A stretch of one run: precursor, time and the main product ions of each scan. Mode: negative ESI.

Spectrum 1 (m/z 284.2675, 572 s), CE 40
284.2675/100% 254.3045/4% 83.9679/4% 73.0778/4% 52.8963/4% 60.9696/4%

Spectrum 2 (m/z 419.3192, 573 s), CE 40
59.0127/100% 301.7899/47% 56.0272/35% 240.1753/35%

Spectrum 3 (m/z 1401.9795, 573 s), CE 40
1401.9778/100% 281.2482/66% 152.9947/48% 255.2329/37% 253.2169/34% 673.4824/27% 671.4659/23% 645.4523/14% 417.2426/12% 227.2008/11% 699.4943/10% 391.2260/8% 389.2085/7% 301.7944/4% 96.9682/3% 281.2835/3% 727.4904/3% 409.2360/3% 407.2232/2% 809.4777/2% 363.1947/2% 435.2496/2% 283.2646/2% 1119.7123/2% 238.8614/1% 198.8341/1% 143.0497/1%

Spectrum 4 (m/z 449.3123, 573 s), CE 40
301.7705/100% 301.8145/96% 56.9577/22% 63.9993/22% 63.0721/21%

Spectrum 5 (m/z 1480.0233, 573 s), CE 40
281.2482/100% 1480.0190/97% 152.9947/47% 305.2484/23% 723.4973/20% 699.4986/19% 279.2321/17% 417.2433/13% 307.2636/11% 697.4805/11% 282.2513/9% 301.7913/6% 725.5090/5% 441.2398/5% 253.2170/3% 612.3160/3% 319.8708/3% 463.7580/3% 132.8517/3% 226.8485/3%

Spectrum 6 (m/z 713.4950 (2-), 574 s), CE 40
281.2485/100% 253.2169/28% 417.2424/14% 152.9946/12% 282.2522/10% 389.2111/7% 1145.7318/6% 279.2320/4% 713.4943/4% 301.7741/3% 369.3081/3% 581.3651/3% 236.6467/3% 828.8101/3% 119.8201/3% 122.8675/2%

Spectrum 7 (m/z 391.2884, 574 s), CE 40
59.0125/100% 331.2669/2%

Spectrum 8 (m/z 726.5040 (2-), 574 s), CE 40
281.2487/100% 279.2335/24% 282.2521/18% 152.9953/15% 417.2393/12% 1172.7662/5% 1171.7727/4% 1159.0386/4% 415.2273/4% 1156.3936/4% 153.0078/4% 229.2289/3% 128.9758/3% 146.0622/3% 123.4793/3%

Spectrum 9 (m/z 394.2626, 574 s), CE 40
61.9872/100% 301.8099/23% 366.6559/21% 298.6979/21% 301.7742/19% 51.9876/18% 169.2148/18%

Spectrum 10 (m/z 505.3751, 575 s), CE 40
59.0125/100% 445.3532/7% 301.7882/5% 136.0017/2%

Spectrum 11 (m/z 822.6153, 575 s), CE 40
61.9870/100% 301.7812/32% 301.8248/8% 725.7906/5% 800.0036/4%

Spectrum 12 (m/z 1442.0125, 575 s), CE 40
281.2483/100% 1442.0083/97% 152.9949/60% 267.2329/39% 699.4968/24% 253.2177/22% 685.4814/20% 295.2655/14% 269.2467/8% 417.2433/8% 713.5226/7% 226.9195/6% 167.1547/5% 130.0805/5%

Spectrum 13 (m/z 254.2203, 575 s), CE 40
254.2206/100% 194.8540/9% 159.8327/8% 177.8659/7%

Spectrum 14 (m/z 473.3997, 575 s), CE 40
473.3994/100% 301.7960/12% 431.2646/5% 89.0228/5% 201.8629/4% 266.7343/4% 210.1605/4%

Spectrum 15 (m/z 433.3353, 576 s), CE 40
59.0123/100% 301.7917/65% 315.3837/15% 67.9457/14% 111.9090/14% 389.4689/14% 195.0818/14% 55.9040/11%

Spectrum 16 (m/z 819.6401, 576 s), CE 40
627.5184/100% 759.6179/38% 609.5052/20% 301.7947/20%

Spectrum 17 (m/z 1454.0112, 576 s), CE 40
281.2483/100% 1454.0100/97% 152.9947/48% 279.2327/38% 699.4975/30% 697.4823/30% 417.2408/14% 415.2255/7% 253.2169/6% 435.2503/4% 835.4913/3% 307.2645/3% 833.4788/3% 725.5139/2% 671.4642/2% 753.5127/2% 755.5271/2%

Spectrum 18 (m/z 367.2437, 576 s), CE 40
301.7794/100% 314.8578/65% 240.0228/60%

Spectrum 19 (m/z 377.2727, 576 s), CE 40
301.7725/100% 301.8161/61% 372.7900/22% 336.2075/21%

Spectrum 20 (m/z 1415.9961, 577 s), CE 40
1415.9940/100% 281.2484/76% 152.9947/59% 253.2170/27% 255.2334/22% 269.2483/22% 267.2325/20% 687.4941/19% 685.4792/17% 671.4661/15% 673.4815/10% 699.4986/10% 659.4632/10% 417.2421/9% 241.2175/9% 403.2253/5% 301.7887/5% 645.4624/5% 389.2121/4% 227.2018/4% 1140.5291/4% 295.2614/4% 391.2234/3%

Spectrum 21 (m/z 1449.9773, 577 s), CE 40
1449.9777/100% 281.2482/54% 253.2168/25% 152.9946/20% 301.8133/7% 301.7687/7% 255.2331/5% 829.4440/5% 254.9439/4% 161.1065/4% 857.4753/3% 161.1198/2% 279.2322/2% 1034.4075/2% 134.9844/2% 663.6240/2%

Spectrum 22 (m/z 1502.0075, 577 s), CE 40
1502.0082/100% 281.2486/65% 152.9948/24% 305.2477/21% 881.4663/5% 857.4638/4% 166.8879/4% 307.2651/4% 254.9443/3% 301.8093/3% 279.2325/3% 301.7786/3% 849.7164/3% 214.8241/3% 716.9567/3% 483.5096/3% 289.6288/2% 209.0211/2% 108.7696/2% 479.8894/2% 181.6076/2%

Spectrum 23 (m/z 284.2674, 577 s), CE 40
284.2675/100% 115.2746/5% 72.4570/4% 125.4841/4% 69.3917/4% 95.6634/4%

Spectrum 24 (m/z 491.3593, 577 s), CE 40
141.4618/100% 408.4519/95% 462.1510/95% 73.9300/94% 68.3417/86%

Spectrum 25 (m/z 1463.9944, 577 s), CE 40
281.2485/100% 152.9946/61% 267.2332/40% 282.2520/27% 253.2168/18% 295.2642/13% 268.2377/12% 301.7900/10% 844.4464/8% 281.2144/7% 985.3737/7% 138.0130/7% 254.9439/7% 344.9886/6% 117.8489/5% 181.2015/5%

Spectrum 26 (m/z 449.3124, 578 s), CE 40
301.7896/100% 321.0565/13% 292.4215/10% 216.5993/10% 108.4768/9% 96.5062/9%

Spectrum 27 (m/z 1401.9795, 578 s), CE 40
1401.9788/100% 281.2479/67% 152.9949/60% 253.2174/49% 255.2320/33% 301.7882/31% 673.4772/21% 671.4686/20% 227.1998/11% 1189.7599/9% 496.2266/7% 1131.4347/7% 576.4652/7% 456.9713/6%

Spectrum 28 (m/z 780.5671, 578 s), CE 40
61.9870/100% 127.8820/7% 301.8085/6% 721.5118/6% 569.8652/6% 114.9444/6% 79.0347/5%

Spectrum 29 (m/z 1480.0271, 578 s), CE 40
281.2483/100% 1480.0240/72% 152.9947/47% 305.2483/28% 699.4979/26% 723.4976/25% 417.2415/16% 441.2394/8% 279.2331/6% 307.2628/5% 435.2518/3% 835.4898/3% 725.5144/3% 859.4897/3% 697.4797/3% 755.5234/2% 459.2519/2% 253.2172/2% 779.5250/2% 301.7817/2%

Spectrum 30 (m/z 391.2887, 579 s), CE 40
59.0125/100%

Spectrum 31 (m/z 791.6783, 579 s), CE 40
59.0125/100% 301.7907/38% 327.4663/7% 104.3913/6% 78.4252/6% 435.3519/6% 86.8609/6% 58.3514/6%

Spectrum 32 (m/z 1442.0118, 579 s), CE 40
281.2485/100% 1442.0101/84% 152.9947/49% 267.2328/38% 685.4821/31% 699.4973/29% 417.2416/17% 253.2173/16% 295.2642/8% 403.2249/7% 671.4636/6% 713.5112/5% 435.2508/4% 821.4802/4% 835.4861/3% 389.2086/3% 755.5181/3% 421.2364/2% 741.5108/2%

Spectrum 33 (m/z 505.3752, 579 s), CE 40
59.0125/100% 445.3549/8% 301.8042/3% 323.6529/2% 301.7729/2% 103.0155/2%

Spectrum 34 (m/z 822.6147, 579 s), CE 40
61.9870/100% 301.7967/5% 194.1492/3% 239.2022/2%

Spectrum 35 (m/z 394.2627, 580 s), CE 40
61.9871/100% 301.8101/74% 301.7665/52% 59.0126/19% 97.1354/15% 249.7590/13%

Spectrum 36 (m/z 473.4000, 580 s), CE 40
473.3997/100% 301.7974/15% 61.9870/8% 91.1153/4%

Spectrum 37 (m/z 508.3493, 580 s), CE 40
61.9871/100% 301.8055/62% 301.7662/41% 59.0126/34% 299.1031/29% 390.7451/27% 305.0424/24% 430.8449/24% 76.9146/23%

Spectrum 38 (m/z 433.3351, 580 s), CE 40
59.0125/100% 301.7921/27% 71.2004/15% 84.2658/14% 201.3064/14% 121.5664/14% 103.2942/12% 61.6368/12%

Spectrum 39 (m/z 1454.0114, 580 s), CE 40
281.2486/100% 1454.0101/89% 152.9949/49% 279.2326/34% 699.4986/27% 697.4817/26% 417.2402/14% 415.2249/8% 253.2166/5% 435.2497/4% 753.5104/3% 301.7904/3% 833.4838/3% 307.2642/3% 835.4898/2% 755.5146/2% 671.4645/2%

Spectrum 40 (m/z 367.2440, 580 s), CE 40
301.8028/100% 75.9625/26% 94.0685/25% 153.1705/25% 150.8916/24%

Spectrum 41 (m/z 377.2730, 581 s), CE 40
301.8157/100% 301.7811/85% 59.1300/62% 128.2043/61% 99.7143/60% 58.0293/59% 98.2073/59% 50.7774/57%

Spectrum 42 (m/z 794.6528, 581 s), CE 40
61.9870/100% 301.8036/15% 72.0872/14% 87.0897/12%

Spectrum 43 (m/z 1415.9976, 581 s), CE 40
1415.9945/100% 281.2487/65% 152.9949/47% 267.2349/27% 255.2334/21% 673.4818/16% 699.4957/13% 253.2174/13% 685.4828/13% 241.2176/12% 301.7824/9% 687.4869/9% 269.2493/8% 391.2284/8% 659.4689/8% 417.2403/7% 122.1528/5%

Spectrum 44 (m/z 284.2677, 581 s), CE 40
284.2677/100% 173.7921/5% 211.0846/5% 125.1662/4%

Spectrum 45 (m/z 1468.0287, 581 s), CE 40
1468.0281/100% 281.2488/67% 152.9949/47% 279.2324/25% 295.2644/17% 699.5025/14% 301.8082/12% 711.5043/12% 697.4841/11% 713.5216/11% 301.7679/10% 267.2329/7% 253.2200/7% 282.2526/7% 293.2467/6% 349.0118/6%

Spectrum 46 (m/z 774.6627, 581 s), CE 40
301.7967/100% 277.1351/84% 62.9023/77% 616.9194/72% 103.8737/71% 204.0037/68%

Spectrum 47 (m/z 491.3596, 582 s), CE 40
301.8031/100% 301.7669/82% 204.2317/82% 213.9359/75% 255.1340/75%

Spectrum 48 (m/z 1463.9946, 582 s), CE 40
1463.9955/100% 281.2487/55% 152.9949/23% 267.2328/21% 253.2171/5% 301.8081/5% 295.2642/5% 857.4800/5% 301.7712/4% 254.9450/4% 843.4556/3% 660.6480/2% 417.2365/2%

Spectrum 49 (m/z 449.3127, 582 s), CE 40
301.7822/100% 229.1393/60% 119.7526/51% 87.3084/51% 207.6964/50% 202.3722/50% 63.1099/49% 82.0585/48% 60.6399/46% 88.4439/44%

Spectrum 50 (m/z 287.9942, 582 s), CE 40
59.0125/100% 96.6357/5% 73.5129/4%

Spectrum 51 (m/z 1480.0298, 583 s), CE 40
281.2484/100% 1480.0197/98% 152.9948/43% 723.4987/28% 699.4998/27% 305.2486/27% 417.2446/14% 441.2377/6% 279.2330/5% 307.2635/4% 435.2534/4% 779.5265/3% 915.9658/3% 253.2170/3% 181.2174/2%

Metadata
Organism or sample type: Homo sapiens; Rickettsia parkeri
MS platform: Thermo Q Exactive HF hybrid Orbitrap
Preparation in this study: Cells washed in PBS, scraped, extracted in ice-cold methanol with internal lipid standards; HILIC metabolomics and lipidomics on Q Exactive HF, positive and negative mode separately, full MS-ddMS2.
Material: A549 cells
Time: 4 days
Strain: A549
Treatment: Rickettsia parkeri infection
Study: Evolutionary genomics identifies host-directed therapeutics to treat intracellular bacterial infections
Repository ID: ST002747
